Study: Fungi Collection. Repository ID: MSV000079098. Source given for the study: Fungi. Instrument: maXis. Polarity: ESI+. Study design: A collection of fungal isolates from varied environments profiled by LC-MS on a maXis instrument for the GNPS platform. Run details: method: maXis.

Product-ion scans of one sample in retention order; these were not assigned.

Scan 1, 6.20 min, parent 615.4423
177.0877[6]
300.1779[9]
301.2106[22]
302.1942[10]
303.2072[8]
317.1690[7]
318.2238[6]
319.2200[100]
319.8273[7]
320.2209[41]
335.1812[5]
336.1982[11]
337.2077[10]
338.2131[14]
339.2216[6]
579.3845[13]
579.4240[10]
580.4355[5]
597.4199[22]
598.4408[11]
599.4498[5]
600.3000[10]

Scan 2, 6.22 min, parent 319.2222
162.9731[47]
163.9739[5]
180.9820[12]
182.0011[3]
198.9871[7]
240.9868[19]
241.9940[4]
242.9634[3]
242.9962[4]
259.0051[4]
301.2082[36]
302.2074[5]
303.2000[3]
303.2247[4]
319.2180[100]

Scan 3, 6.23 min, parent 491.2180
317.1754[64]
318.1843[15]
333.1458[4]
335.1858[100]
336.1870[27]
337.1499[5]
337.1972[9]
353.1938[44]
354.2017[18]
395.1595[8]
395.1914[11]
396.1486[5]
413.2000[70]
414.1841[16]
414.2154[24]
415.1977[8]
416.1859[6]
417.1929[6]
431.2154[9]

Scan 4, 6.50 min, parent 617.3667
133.0863[12]
217.0851[6]
243.0959[13]
320.2115[6]
342.2087[6]
615.4460[8]
617.3658[100]

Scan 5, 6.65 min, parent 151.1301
94.0637[4]
106.0658[7]
108.0739[4]
118.0614[4]
120.0769[13]
121.0855[3]
122.0932[3]
134.0958[45]
135.1024[100]
136.1057[13]
151.1310[15]

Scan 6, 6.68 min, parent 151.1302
94.0799[4]
106.0684[8]
118.0642[4]
119.0736[4]
120.0779[10]
121.0820[4]
132.0800[6]
133.0786[4]
134.0936[39]
135.1037[100]
136.1117[34]
137.0965[4]
151.1313[18]

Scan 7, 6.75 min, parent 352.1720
150.1271[3]
178.0969[7]
219.0763[4]
224.0990[4]
235.1303[5]
242.1117[5]
248.1238[5]
251.1083[10]
259.1886[4]
266.0799[4]
266.1297[6]
269.1109[16]
274.1221[6]
275.1260[7]
278.1239[6]
287.1241[5]
292.1143[5]
303.1182[4]
313.1696[17]
314.1802[4]
316.1760[3]
319.1329[4]
319.1696[7]
322.1728[42]
322.6669[35]
323.1731[11]
325.1253[4]
325.1721[4]
331.1743[46]
331.6804[18]
332.1803[6]
333.6765[5]
335.1361[4]
337.1789[9]
349.1672[5]
352.1732[100]

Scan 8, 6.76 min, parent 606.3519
120.0784[6]
168.1386[15]
196.1307[6]
233.1544[8]
287.2156[6]
299.2285[6]
313.1664[4]
322.1558[5]
327.2219[6]
331.1692[6]
349.2030[6]
410.2044[17]
446.3060[7]
450.2786[5]
457.2457[5]
476.2780[8]
496.2795[23]
497.2825[6]
506.7661[5]
507.2551[5]
513.7881[6]
514.2812[4]
523.2914[35]
524.2833[9]
549.3453[4]
549.8048[5]
559.3787[4]
563.8191[7]
581.3557[5]
582.3447[5]
587.3765[21]
588.3859[16]
589.3696[4]
592.8528[5]
597.3472[4]
606.3525[100]

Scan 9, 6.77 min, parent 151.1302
119.0681[5]
120.0824[12]
128.9993[6]
134.0948[50]
135.1034[100]
136.1090[16]
137.1120[5]
149.0254[4]
151.1280[17]

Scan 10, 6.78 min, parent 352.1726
168.1293[4]
191.1124[4]
192.0810[4]
206.0838[4]
218.0865[5]
224.0969[4]
234.1246[4]
238.0911[4]
243.1267[5]
251.0915[8]
251.1045[5]
256.1042[5]
265.1389[8]
269.1176[9]
274.1483[5]
287.1242[9]
288.1265[4]
292.1273[4]
301.1168[5]
313.1650[13]
313.6742[11]
319.1510[5]
322.1696[41]
322.2558[4]
322.6730[15]
323.1333[4]
331.1765[43]
331.6808[16]
332.1562[4]
332.1771[8]
337.1548[8]
337.1836[6]
340.1595[6]
344.1968[5]
345.0730[4]
352.1729[100]

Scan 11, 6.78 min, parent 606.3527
120.0818[4]
168.1375[6]
233.1629[5]
261.1620[4]
263.1364[5]
279.1697[3]
299.2311[4]
322.6717[3]
323.1642[3]
327.2245[5]
349.2103[4]
364.1758[3]
410.2032[18]
443.2485[3]
446.2949[6]
453.2766[3]
466.2312[4]
476.2691[4]
476.7818[4]
477.2872[4]
496.2785[15]
497.2735[5]
506.7852[3]
523.2859[23]
524.2548[3]
524.2994[5]
539.2658[5]
540.8020[3]
549.8177[5]
559.3851[4]
560.3956[3]
581.3564[7]
587.3793[13]
588.3793[7]
589.3858[3]
606.3497[100]

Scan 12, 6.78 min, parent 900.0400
309.2400[3]
440.3140[3]
474.2612[3]
479.2487[4]
539.2706[2]
549.7711[3]
557.2773[3]
563.3178[3]
563.8053[2]
587.3461[3]
588.3801[3]
597.8168[3]
598.3566[3]
599.3485[3]
605.8687[2]
606.1936[4]
606.3500[100]
606.8555[77]
607.3631[33]
607.8567[9]
608.3544[9]
608.8537[3]
609.3593[31]
609.8609[4]
610.3647[16]
611.2885[2]
611.3579[7]
625.3334[3]
626.2656[3]
631.3071[5]
825.4364[3]
825.5140[8]
826.4614[3]
826.5281[4]
843.4483[3]
900.0422[33]

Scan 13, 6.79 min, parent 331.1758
150.0940[7]
152.0352[5]
158.0578[6]
195.0939[10]
195.1324[5]
209.0475[5]
224.0883[6]
229.0135[4]
242.1000[5]
243.1275[5]
256.0957[4]
266.1226[5]
269.1211[5]
290.1753[7]
295.1257[5]
304.1688[9]
313.1627[27]
322.0010[6]
322.1707[43]
322.2711[4]
322.6765[19]
323.1738[8]
331.1750[100]

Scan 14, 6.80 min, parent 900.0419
299.2226[4]
440.2936[7]
555.1873[4]
598.3419[9]
599.3453[9]
605.3352[6]
605.8591[6]
606.3536[100]
606.4420[5]
606.8501[74]
607.3599[29]
607.7946[13]
607.8557[18]
608.2964[7]
608.3663[8]
608.8444[8]
609.3602[46]
610.3497[16]
611.3072[5]
611.3415[5]
612.3455[5]
614.8757[4]
625.2894[7]
825.4651[10]
825.5238[12]
826.5342[4]
843.4973[6]
844.5036[7]
900.0355[25]

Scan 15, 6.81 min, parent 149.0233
106.0686[10]
106.9375[5]
108.0139[9]
118.0648[8]
120.0754[12]
121.0346[6]
122.0913[6]
123.9643[5]
134.0950[44]
134.9848[7]
135.1044[100]
136.1049[16]
149.0209[15]

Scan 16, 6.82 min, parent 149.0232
105.9548[13]
107.9965[8]
120.0755[9]
121.0254[7]
123.9538[7]
133.9462[3]
134.0955[30]
135.0740[4]
135.1019[100]
136.1101[16]
149.0232[27]

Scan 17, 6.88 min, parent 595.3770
255.2021[5]
257.1383[6]
301.1308[8]
317.2112[9]
404.2423[5]
509.2878[6]
595.3832[100]

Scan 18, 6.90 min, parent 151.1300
93.0727[4]
103.0490[3]
106.0650[8]
107.0696[4]
110.0019[3]
120.0774[14]
122.0925[3]
134.0955[37]
135.1030[100]
136.1065[12]
149.1203[6]
151.1262[16]

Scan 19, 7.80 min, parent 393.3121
121.0974[4]
123.1184[9]
125.1237[5]
141.0560[4]
145.1021[4]
155.0916[4]
157.1074[5]
173.0896[10]
174.0984[8]
175.1051[5]
183.1115[8]
184.1194[8]
185.1190[6]
197.1326[9]
199.1070[8]
211.1422[4]
215.1506[4]
223.1514[8]
225.1269[12]
227.1292[4]
241.1477[6]
253.1582[13]
254.1615[7]
267.1772[10]
267.2184[6]
268.1827[32]
269.1703[8]
269.1918[14]
377.3250[8]
393.3152[100]

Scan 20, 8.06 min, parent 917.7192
207.1031[26]
317.2043[55]
599.4464[25]
601.5067[32]
617.5162[39]
621.4752[32]
637.4610[26]
639.4896[46]
790.0023[35]
914.7239[41]
915.6530[69]
915.7938[30]
917.7072[100]

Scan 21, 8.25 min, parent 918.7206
601.5224[62]
602.5199[70]
617.4999[92]
637.4609[77]
638.5117[62]
639.5008[100]
677.9300[73]
789.9496[77]
790.9600[78]

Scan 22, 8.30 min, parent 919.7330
135.1191[38]
317.1967[41]
319.2119[40]
635.4560[26]
677.9290[25]
789.9912[37]
915.6123[31]
917.7260[100]
919.7400[48]

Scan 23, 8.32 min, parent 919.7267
319.2243[45]
601.5107[30]
638.4860[34]
677.9351[26]
789.9871[100]
899.7297[28]
917.6611[37]
917.7266[61]
919.7333[37]

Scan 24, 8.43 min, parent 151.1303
107.0782[2]
120.0793[10]
133.0811[3]
134.0969[39]
135.1045[100]
136.1076[8]
151.1281[16]

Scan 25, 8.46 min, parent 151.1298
106.0600[2]
107.0715[2]
118.0614[2]
120.0797[11]
121.0828[2]
134.0968[40]
135.1040[100]
136.1051[19]
137.1093[2]
149.1150[2]
151.1311[32]

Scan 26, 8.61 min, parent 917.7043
317.2141[69]
638.4965[59]
677.9641[100]
789.9614[89]
915.6365[85]
915.7366[59]

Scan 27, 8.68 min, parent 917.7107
318.2169[87]
345.2195[84]
545.3580[62]
599.4699[87]
633.4934[91]
636.4979[100]
639.4966[85]
677.9533[79]
899.7498[89]
914.7088[88]
914.7961[60]
915.7358[80]

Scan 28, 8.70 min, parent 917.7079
319.1961[29]
339.2941[31]
637.4500[51]
677.9708[43]
789.9694[37]
913.7077[29]
914.7087[37]
915.7178[41]
917.7158[100]

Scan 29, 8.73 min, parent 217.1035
199.5675[7]
215.1348[11]
217.1024[100]

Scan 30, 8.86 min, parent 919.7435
317.2104[42]
565.9319[41]
637.4763[94]
789.9246[59]
789.9944[75]
917.6489[54]
917.7148[100]

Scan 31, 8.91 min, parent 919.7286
247.9334[27]
317.1963[24]
318.2190[24]
453.9389[23]
454.9370[41]
619.5397[23]
637.4694[35]
639.4512[45]
657.9900[23]
677.9113[44]
677.9907[72]
789.8358[27]
789.9952[56]
790.9719[28]
917.6853[61]
917.7238[100]

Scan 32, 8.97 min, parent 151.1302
120.0808[7]
134.0961[31]
135.1043[100]
136.1065[9]
151.1285[14]

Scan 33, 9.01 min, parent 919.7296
317.1930[79]
319.2086[64]
319.7808[26]
637.4537[39]
640.4926[25]
641.5576[24]
677.9573[30]
789.9771[52]
917.6370[62]
917.7086[90]
919.7346[100]

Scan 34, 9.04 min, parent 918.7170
317.2118[91]
319.2008[66]
337.2740[52]
635.4288[41]
637.4451[81]
638.4828[50]
677.9466[54]
677.9844[100]
789.9897[75]
915.6599[51]
915.7209[50]
916.6699[68]
918.7222[44]

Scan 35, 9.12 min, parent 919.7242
317.1888[26]
444.7970[41]
635.4797[36]
638.4846[29]
639.4921[27]
640.4652[40]
677.9602[74]
789.9561[89]
916.7456[41]
917.7076[100]
919.7228[81]

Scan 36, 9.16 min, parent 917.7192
319.1978[70]
321.2120[65]
638.4863[53]
790.0090[100]

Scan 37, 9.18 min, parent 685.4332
184.1741[5]
252.2479[4]
264.2579[15]
265.2575[10]
282.2806[23]
283.2805[7]
300.2824[10]
302.2800[4]
318.3032[5]
648.6345[6]
666.6334[17]
667.6396[10]
685.4337[100]

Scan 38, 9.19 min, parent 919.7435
261.1109[35]
317.1983[45]
319.2034[71]
321.2176[50]
565.9576[54]
637.4528[50]
789.9039[43]
789.9478[37]
789.9958[98]
917.6490[97]
917.7248[100]

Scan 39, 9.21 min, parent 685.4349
252.2698[6]
264.2668[22]
265.2258[4]
265.2594[11]
266.2493[3]
270.2887[6]
282.2811[21]
283.2842[6]
300.2515[3]
300.2925[5]
301.2937[8]
384.3702[5]
648.5406[6]
648.5961[4]
666.5900[10]
666.6357[13]
667.6317[10]
668.6234[6]
683.3959[5]
685.4325[100]

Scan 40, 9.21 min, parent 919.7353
261.1284[54]
341.9337[43]
637.4540[39]
677.9383[31]
677.9924[34]
789.9818[34]
790.0157[84]
917.6553[79]
917.7393[100]
919.7485[54]
